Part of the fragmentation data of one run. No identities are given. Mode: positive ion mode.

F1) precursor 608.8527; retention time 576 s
200.9517; 478
202.9550; 222
226.9439; 195
265.9614; 180
268.9492; 192
274.2131; 180
336.9275; 999
389.3142; 183
472.8972; 244
509.7750; 195
539.2988; 207
540.9083; 198
543.3689; 174
543.4763; 198

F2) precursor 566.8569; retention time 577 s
90.9763; 71
158.9631; 103
226.9501; 999
227.9546; 77
294.9368; 176
296.9223; 93
320.8635; 77
362.9236; 410
363.9269; 126
401.2919; 71
421.3423; 71
428.9048; 82
430.9197; 78
432.2457; 75

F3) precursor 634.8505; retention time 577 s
150.0625; 110
158.9657; 287
226.9503; 999
227.1929; 92
227.9498; 144
228.9572; 193
294.9415; 110
301.2106; 165
347.9641; 99
349.1828; 115
362.9243; 104
467.5282; 91
505.3037; 96
567.3718; 102

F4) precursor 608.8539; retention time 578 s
169.1212; 118
200.9529; 999
201.9633; 97
226.9521; 210
265.9575; 105
268.9311; 101
320.2542; 105
331.0785; 93
336.9237; 124
389.3070; 97
457.3257; 126
462.3231; 95
543.4782; 171
591.4405; 159

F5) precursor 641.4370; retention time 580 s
118.0747; 622
165.0508; 591
200.9530; 744
226.9511; 928
243.9408; 999
273.0994; 612
321.1308; 581
357.1716; 673
378.9360; 612
518.4935; 816
545.4252; 969
570.4554; 898
571.4523; 571
575.4553; 826

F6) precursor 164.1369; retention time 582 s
76.8991; 121
107.0766; 113
108.0819; 135
120.0773; 127
121.0875; 242
122.0960; 113
124.0787; 127
134.0974; 507
135.1042; 999
136.1087; 113
137.1063; 123
146.0972; 119
148.1163; 215
149.1176; 228

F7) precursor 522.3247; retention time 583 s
150.1344; 898
158.9688; 912
161.0227; 985
219.0555; 941
223.2076; 767
226.9487; 855
237.1067; 782
279.2334; 825
362.9262; 796
425.3462; 796
472.3076; 855
481.3622; 724
519.8246; 796
520.4351; 999

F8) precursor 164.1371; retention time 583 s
105.0616; 110
106.0656; 118
107.0743; 185
118.0678; 108
119.0777; 136
120.0807; 120
121.0865; 125
122.0910; 190
128.9740; 108
134.0968; 859
135.1041; 999
136.1122; 213
148.1110; 323
149.1204; 431

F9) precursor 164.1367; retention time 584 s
107.0729; 246
108.0790; 115
109.0744; 101
118.9816; 107
120.0831; 299
134.0958; 689
135.1034; 999
136.1051; 168
138.0951; 111
146.0986; 131
148.1122; 211
149.1187; 302
150.1234; 109
164.1381; 199

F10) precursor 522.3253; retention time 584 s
131.0816; 574
135.1132; 524
150.1288; 564
153.1283; 999
226.9416; 495
248.0622; 554
264.2279; 455
308.1521; 633
320.8735; 495
332.1594; 544
388.8448; 732
411.2451; 524
519.2776; 475
520.4196; 850

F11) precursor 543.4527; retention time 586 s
135.0042; 354
149.0963; 411
200.9522; 999
202.9604; 397
260.1863; 432
283.1192; 482
294.8643; 390
350.1320; 361
457.3190; 375
477.3870; 418
501.3510; 375
541.1204; 432
541.3992; 439
541.8845; 482

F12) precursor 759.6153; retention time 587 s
184.0747; 32
216.9203; 41
226.9527; 95
311.9283; 36
326.9051; 41
336.9211; 34
391.3147; 999
392.3185; 332
392.3989; 35
393.3020; 149
404.9165; 56
421.8935; 36
559.3811; 34
612.8481; 33

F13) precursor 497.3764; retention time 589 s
144.0775; 142
158.9642; 671
197.0697; 85
203.8063; 102
226.8693; 99
226.9488; 999
227.9617; 104
229.0026; 120
326.0538; 102
371.2545; 87
407.2104; 92
439.2780; 102
494.5768; 149
495.5724; 88

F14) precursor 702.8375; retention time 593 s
158.9645; 244
226.9516; 999
227.9528; 124
228.9651; 83
241.1811; 100
294.9369; 145
362.9272; 392
364.9259; 92
367.1152; 85
367.3250; 83
382.8846; 83
430.9181; 147
699.8282; 83
700.4529; 82

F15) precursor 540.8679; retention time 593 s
129.9884; 255
158.9647; 100
197.9686; 126
200.9532; 999
202.9474; 116
226.9514; 153
236.1298; 122
284.9858; 110
407.1925; 141
425.2513; 108
500.3401; 110
508.2998; 114
538.6022; 129
539.3607; 116

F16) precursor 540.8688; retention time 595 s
129.9911; 163
158.9655; 215
162.9974; 176
175.9517; 192
197.9724; 186
200.9500; 999
226.9495; 150
229.0477; 199
243.9476; 160
294.8617; 160
443.0959; 189
538.3185; 166
538.6233; 160
539.2285; 173

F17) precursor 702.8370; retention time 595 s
129.9855; 61
158.9636; 188
200.9503; 65
224.9312; 58
226.9504; 999
227.9559; 69
248.1779; 55
294.9362; 124
320.1515; 60
362.9255; 185
430.9035; 144
445.3572; 55
498.9097; 63
700.4749; 72

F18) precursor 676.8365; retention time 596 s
200.9511; 272
226.9569; 237
233.0804; 176
336.9235; 999
336.9714; 162
337.0340; 176
362.9258; 278
404.9130; 633
472.9011; 339
568.4854; 176
582.8722; 253
608.8807; 212
612.5005; 162
642.3789; 176

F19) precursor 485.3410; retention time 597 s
200.9507; 540
214.9830; 517
226.9418; 826
265.9666; 505
266.9761; 528
321.1936; 597
350.1936; 585
454.3586; 781
455.3567; 999
455.4877; 540
482.3159; 597
482.5476; 528
483.1949; 585
483.5559; 540

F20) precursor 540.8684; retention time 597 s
158.9643; 725
197.9798; 242
200.9513; 999
201.9478; 263
226.9512; 762
283.1692; 252
312.1523; 242
336.9218; 258
339.1538; 279
465.2147; 258
485.4110; 247
537.6096; 247
538.6192; 237
539.2917; 405

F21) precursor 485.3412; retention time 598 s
90.9826; 578
150.1269; 422
151.0378; 660
151.1504; 458
161.0099; 449
171.1159; 495
243.9429; 504
281.1086; 550
282.0671; 568
445.2671; 614
454.2993; 412
455.3511; 999
456.3700; 697
482.5586; 651

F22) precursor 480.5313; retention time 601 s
168.0751; 671
214.2533; 999
225.0985; 827
243.2833; 750
256.2978; 655
257.2992; 734
259.0868; 702
263.9109; 625
305.2453; 874
352.9611; 827
461.2850; 640
463.2104; 827
477.8141; 640
478.4407; 671

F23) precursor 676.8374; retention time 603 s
184.0772; 145
200.9514; 999
201.9531; 138
226.9500; 861
265.9612; 179
270.9805; 225
277.1812; 138
336.9242; 539
378.9299; 149
404.9116; 223
431.9044; 138
475.2476; 145
524.4389; 145
553.4744; 140

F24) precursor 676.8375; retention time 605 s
158.9647; 381
192.9329; 228
200.9520; 999
226.9523; 599
265.9617; 296
336.9256; 628
362.9227; 273
378.9271; 257
404.9141; 339
430.2156; 211
475.3314; 205
575.4585; 260
608.3885; 199
674.5173; 244

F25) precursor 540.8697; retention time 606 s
151.1456; 150
158.9625; 175
197.9716; 155
200.9525; 999
201.9593; 263
226.9499; 332
265.9550; 167
268.9399; 182
270.9833; 153
336.9277; 399
337.9431; 143
404.9179; 167
471.3748; 138
505.3120; 145

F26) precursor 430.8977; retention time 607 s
137.0927; 109
149.0931; 140
151.0984; 100
158.9635; 771
163.1112; 314
165.0900; 999
166.0920; 149
173.0958; 109
177.0891; 434
191.1062; 183
201.1242; 157
205.1221; 324
226.9507; 299
429.3644; 117

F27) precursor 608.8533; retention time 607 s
129.9947; 97
137.0680; 160
159.9579; 107
200.9508; 999
201.9555; 132
226.9427; 103
239.0862; 116
265.9591; 221
311.1779; 99
332.1159; 103
336.9223; 250
362.9161; 107
365.3504; 130
454.4036; 97

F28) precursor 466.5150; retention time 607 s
125.9402; 576
129.9854; 704
158.9654; 871
179.1048; 448
181.0865; 871
227.9501; 461
238.9477; 794
244.8535; 999
302.8578; 461
331.2569; 461
341.1971; 474
348.1841; 563
427.3289; 551
431.4569; 602

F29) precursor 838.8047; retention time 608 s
216.0804; 140
226.9495; 999
294.9357; 373
362.9247; 591
393.2931; 437
394.2962; 159
430.9113; 818
469.3592; 177
475.1547; 132
498.8994; 295
566.8770; 179
702.8855; 130
741.5104; 177
836.6281; 667

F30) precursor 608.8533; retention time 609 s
158.9597; 123
200.9496; 537
226.9498; 274
268.9596; 125
270.9795; 111
336.9222; 999
353.1812; 127
404.9136; 311
420.3588; 119
430.9148; 117
469.3335; 111
471.3966; 115
472.8924; 111
606.8871; 131

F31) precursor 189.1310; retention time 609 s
118.9228; 145
134.0957; 999
135.0982; 338
145.0897; 129
148.1114; 126
149.1167; 432
150.1187; 126
159.0880; 126
159.1055; 172
160.1094; 166
161.1176; 113
173.1018; 142
174.1297; 115
189.1303; 110

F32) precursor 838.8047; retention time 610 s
216.9277; 124
226.9507; 942
243.9395; 128
294.9409; 326
362.9254; 446
391.3104; 251
419.3494; 126
430.9106; 999
431.9265; 133
498.9029; 300
566.8888; 151
702.8661; 165
769.5843; 141
836.6249; 292

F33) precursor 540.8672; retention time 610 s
129.9848; 109
132.0681; 98
200.9525; 999
201.9605; 293
202.9500; 118
205.1646; 133
226.9526; 98
244.9476; 98
252.8775; 118
265.9687; 127
276.1485; 107
281.1783; 118
353.1416; 138
483.3790; 151

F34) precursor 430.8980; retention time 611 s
90.9764; 77
138.0979; 96
158.9630; 999
158.9959; 87
159.1189; 90
165.0859; 80
203.0664; 77
217.0480; 102
219.1318; 69
226.9538; 85
228.9556; 77
311.2949; 109
347.3020; 71
375.3361; 142

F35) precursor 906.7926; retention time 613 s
165.0931; 141
226.9506; 806
260.1967; 127
321.1214; 139
362.9240; 628
377.3311; 139
430.9099; 999
472.8918; 167
498.9035; 249
504.5006; 155
566.8918; 334
634.8766; 200
770.8588; 143
903.5854; 136

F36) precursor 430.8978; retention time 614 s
90.9782; 117
108.0460; 104
158.9647; 999
160.9185; 99
161.0195; 110
164.1509; 153
192.1783; 115
226.9482; 453
228.9580; 92
311.2941; 113
313.3094; 135
315.1898; 108
357.1503; 110
362.2382; 108

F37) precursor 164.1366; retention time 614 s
90.9254; 61
103.0555; 64
106.0631; 68
107.0904; 78
118.0587; 67
120.0803; 126
134.0958; 739
135.1033; 999
136.1107; 169
137.1101; 58
147.0987; 63
148.1123; 291
149.1171; 64
150.1187; 63

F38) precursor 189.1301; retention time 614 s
120.0783; 150
128.9554; 92
134.0942; 999
135.0997; 169
145.0758; 102
146.0963; 152
148.1118; 107
149.1187; 257
150.1240; 122
159.0927; 97
174.1244; 174
175.0980; 152
176.1397; 137
185.1018; 115

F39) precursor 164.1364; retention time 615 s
93.0689; 80
104.0478; 92
106.0610; 69
119.0837; 84
120.0804; 356
121.0872; 125
122.0930; 87
132.0815; 101
134.0946; 526
135.1030; 999
136.1070; 132
148.1108; 206
148.1917; 88
149.1179; 254

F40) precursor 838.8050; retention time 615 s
158.9622; 223
200.9521; 145
226.9525; 999
294.9398; 156
335.9572; 143
355.1033; 136
362.9226; 671
430.9108; 988
498.8986; 424
501.3630; 138
566.8948; 190
567.2249; 132
700.5266; 127
791.1867; 129

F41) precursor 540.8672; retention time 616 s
129.9889; 178
158.9665; 149
176.0604; 154
184.9772; 139
200.9492; 999
201.9642; 165
226.9491; 267
266.9558; 128
319.2304; 170
355.1483; 133
446.8208; 128
475.3598; 165
491.7794; 133
538.5922; 133

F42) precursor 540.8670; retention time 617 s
129.9833; 147
134.9978; 162
155.1064; 122
158.9695; 247
174.9547; 132
181.0829; 130
197.9696; 184
200.9504; 999
221.9731; 127
226.9475; 117
261.9218; 145
320.8556; 159
507.2056; 169
538.5800; 157

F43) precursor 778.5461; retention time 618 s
158.9636; 548
184.0692; 531
226.9485; 999
255.0597; 451
260.0902; 427
265.1018; 419
265.9547; 580
333.9495; 419
342.1716; 427
365.2421; 459
495.4262; 443
556.4026; 459
761.3880; 451
775.5400; 435

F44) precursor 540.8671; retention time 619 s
90.9764; 101
129.9877; 194
135.0050; 157
158.9575; 93
200.9512; 999
203.0258; 87
226.9532; 89
227.9558; 103
243.9323; 107
287.3072; 116
418.2358; 87
506.3653; 99
538.5977; 153
540.8708; 103

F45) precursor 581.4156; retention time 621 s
107.9672; 466
147.1178; 385
158.9633; 843
200.9487; 673
226.9471; 999
226.9894; 407
239.9546; 414
243.9391; 673
309.1273; 363
327.2411; 392
435.2682; 473
567.9020; 385
579.3968; 429
579.4468; 437

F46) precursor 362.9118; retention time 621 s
90.9755; 308
120.0781; 198
158.9633; 999
161.0546; 226
169.8678; 230
226.9514; 433
230.0702; 175
232.0577; 341
240.0502; 111
345.2304; 106
361.2270; 267
361.3707; 193

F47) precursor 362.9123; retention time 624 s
90.9822; 231
158.9640; 999
226.9528; 752
227.0376; 335
230.0546; 198
241.0474; 181
275.1533; 104
277.1442; 192
305.1376; 198
325.2247; 263
361.1062; 231
361.2729; 258

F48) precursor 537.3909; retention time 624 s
129.9864; 668
130.0038; 366
130.9882; 409
158.9628; 546
200.9505; 949
226.9505; 999
239.0401; 381
268.9297; 481
271.1635; 431
294.9305; 467
405.3257; 381
472.1237; 374
475.3681; 402
535.3242; 460

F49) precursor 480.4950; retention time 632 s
161.0650; 806
162.9420; 709
172.1662; 789
226.9539; 644
229.2322; 822
256.2596; 999
293.1326; 644
328.1495; 903
371.1559; 741
391.2219; 758
413.2619; 628
414.3752; 758
441.2978; 725
449.7368; 854

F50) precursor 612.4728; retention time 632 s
136.1122; 640
174.1670; 853
199.0925; 584
200.9508; 864
226.9530; 696
268.9725; 640
269.9460; 617
290.7964; 673
319.0599; 640
354.1703; 999
485.3353; 628
542.4702; 684
543.2816; 628
546.7895; 875

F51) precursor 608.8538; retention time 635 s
90.9764; 186
158.9607; 177
200.9496; 999
226.9525; 846
265.9566; 389
268.9554; 203
270.9748; 192
336.9271; 200
362.1653; 180
378.9091; 177
378.9377; 206
385.0235; 195
389.8574; 195
449.3559; 174

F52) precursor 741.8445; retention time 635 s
129.9922; 182
158.9648; 258
200.9474; 477
226.9496; 434
227.9498; 200
228.9604; 185
265.9607; 310
277.2166; 194
294.9356; 188
333.9422; 210
336.9283; 999
362.9196; 185
401.9288; 210
579.9111; 194

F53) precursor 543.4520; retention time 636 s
133.0674; 191
135.0060; 208
139.0375; 169
158.9660; 178
200.9545; 999
201.9536; 169
226.9470; 405
261.1455; 211
291.8912; 178
474.3164; 211
475.3052; 182
502.4928; 548
503.5007; 276
527.4342; 217

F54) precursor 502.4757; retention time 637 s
112.1265; 294
150.1247; 300
158.9624; 406
200.9652; 375
226.9506; 999
230.9263; 318
235.1710; 368
252.8740; 368
333.2685; 375
399.1812; 331
407.0488; 356
434.3041; 344
458.3218; 300
499.3829; 518

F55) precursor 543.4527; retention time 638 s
123.0432; 358
132.9941; 342
200.9521; 999
244.9608; 305
251.1260; 331
268.9337; 315
313.1559; 342
347.2361; 374
377.3021; 331
413.2314; 321
430.2986; 305
481.3472; 315
499.7314; 305
502.4980; 652

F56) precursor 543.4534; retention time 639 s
132.9612; 256
132.9818; 371
158.9606; 309
184.0741; 282
200.9503; 999
206.9066; 382
223.0965; 256
275.1202; 251
296.1863; 262
319.2183; 298
474.3056; 335
502.4910; 695
540.8391; 319
541.8531; 314

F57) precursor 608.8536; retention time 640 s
125.0063; 101
129.9887; 227
158.9630; 217
200.9522; 999
202.9581; 128
226.9536; 122
265.9590; 157
311.2976; 105
336.9242; 198
341.1974; 109
453.8866; 116
543.4774; 124
576.3695; 157
606.4143; 107

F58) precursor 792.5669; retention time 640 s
158.9648; 572
195.0638; 614
226.9503; 947
230.9317; 718
276.9424; 656
315.2250; 510
430.9160; 999
456.8296; 500
473.8944; 551
514.9381; 687
567.9029; 614
656.4843; 489
744.8577; 510
790.5945; 510

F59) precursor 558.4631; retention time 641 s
165.1289; 749
200.9550; 777
216.9211; 652
218.9151; 791
219.0959; 763
226.9505; 999
230.9282; 721
251.1595; 749
353.0923; 680
362.9354; 860
366.8968; 652
406.1439; 805
474.3017; 708
535.3091; 888

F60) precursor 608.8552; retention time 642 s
106.9529; 177
148.0084; 191
158.9655; 250
200.9520; 999
226.9480; 239
239.0876; 149
265.9587; 182
268.9673; 160
295.1854; 143
375.9468; 143
467.2139; 154
494.3672; 154
543.4798; 205
606.3978; 180

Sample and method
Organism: Acropora yongei
Acquired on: maXis
Preparation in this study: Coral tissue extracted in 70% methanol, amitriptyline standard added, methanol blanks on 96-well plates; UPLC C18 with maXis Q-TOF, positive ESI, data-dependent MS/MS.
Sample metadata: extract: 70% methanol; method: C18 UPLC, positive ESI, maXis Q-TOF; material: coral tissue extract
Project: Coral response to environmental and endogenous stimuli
